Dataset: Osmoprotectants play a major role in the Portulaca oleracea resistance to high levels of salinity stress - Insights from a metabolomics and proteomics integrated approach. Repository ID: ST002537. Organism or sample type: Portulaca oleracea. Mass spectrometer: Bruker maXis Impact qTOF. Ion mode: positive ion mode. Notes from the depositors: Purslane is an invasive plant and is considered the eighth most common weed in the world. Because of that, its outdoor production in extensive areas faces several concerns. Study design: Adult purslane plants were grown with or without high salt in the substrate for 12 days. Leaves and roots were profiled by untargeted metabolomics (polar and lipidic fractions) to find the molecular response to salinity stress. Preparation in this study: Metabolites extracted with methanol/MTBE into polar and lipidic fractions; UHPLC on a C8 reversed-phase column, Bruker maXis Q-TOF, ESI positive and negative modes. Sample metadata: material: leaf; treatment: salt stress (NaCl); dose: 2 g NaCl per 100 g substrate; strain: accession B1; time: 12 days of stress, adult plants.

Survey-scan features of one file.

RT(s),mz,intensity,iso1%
115,790.558,1.0e3,-
116,983.703,9.4e2,79
116,424.362,9.2e2,-
116,620.811,8.0e2,-
116,840.543,8.4e2,-
116,371.226,8.0e2,-
117,486.306,1.2e3,-
117,816.579,1.1e3,-
117,492.841,8.4e2,-
118,315.157,1.2e3,-
118,360.322,9.7e2,-
118,308.194,8.6e2,-
118,337.329,8.0e2,-
118,661.813,7.9e2,-
118,358.307,1.1e3,-
118,774.562,9.5e2,-
118,406.329,8.4e2,-
118,815.526,7.6e2,-
119,300.895,1.0e3,-
119,373.933,8.0e2,-
120,896.639,9.3e2,-
120,293.285,8.8e2,-
120,550.628,8.2e2,-
120,482.405,9.2e2,-
121,306.894,8.6e2,-
121,470.329,1.1e3,-
122,800.579,9.6e2,-
122,836.271,7.9e2,-
122,926.162,7.8e2,-
122,663.452,7.5e2,-
122,408.312,1.3e3,-
122,803.543,1.2e3,69
122,359.316,1.1e3,-
122,967.580,9.1e2,76
123,1521.970,1.1e3,-
123,325.311,1.0e3,-
123,725.558,7.8e2,-
123,300.202,7.4e2,-
123,1163.531,7.8e2,-
124,963.581,1.4e3,-
124,1079.518,1.3e3,58
124,1043.524,1.2e3,-
124,760.511,9.3e2,-
124,468.389,1.0e3,-
124,797.577,8.8e2,-
124,739.205,8.0e2,-
124,397.271,7.7e2,-
125,1058.481,9.4e2,-
125,372.319,1.2e3,-
125,990.505,8.8e2,-
126,860.554,1.1e3,77
126,371.101,8.4e2,-
127,851.546,1.3e3,-
128,855.498,1.3e3,-
128,720.190,9.2e2,-
128,897.643,7.6e2,-
128,925.661,7.8e2,-
129,983.702,7.7e2,83
129,424.896,1.3e3,-
129,435.348,9.8e2,-
129,809.575,8.4e2,-
129,739.535,8.4e2,-
129,867.618,7.7e2,-
130,473.828,1.3e3,-
130,700.844,8.9e2,-
131,897.643,7.6e2,-
131,717.446,1.4e3,-
131,1210.809,1.3e3,80
131,663.452,8.9e2,-
131,739.428,8.7e2,-
132,506.851,9.7e2,-
132,763.531,9.5e2,-
132,341.306,8.6e2,-
132,778.233,7.8e2,-
132,742.538,1.3e3,-
132,373.934,8.7e2,-
132,317.244,8.4e2,-
132,323.325,1.2e3,-
132,767.481,7.8e2,-
133,593.275,1.3e3,-
133,573.487,1.2e3,-
133,329.242,9.4e2,-
133,746.503,8.9e2,-
133,693.494,8.7e2,-
133,810.077,8.6e2,-
133,597.488,8.1e2,-
133,661.813,7.6e2,-
133,354.285,1.3e3,-
133,308.194,9.0e2,-
133,959.964,7.6e2,-
134,490.859,1.2e3,-
134,907.718,1.1e3,77
134,750.600,1.1e3,-
134,798.565,9.1e2,-
134,341.351,1.1e3,-
134,1012.724,8.2e2,-
134,955.182,7.4e2,-
135,388.255,1.4e3,-
135,654.331,7.6e2,-
135,906.714,1.5e3,-
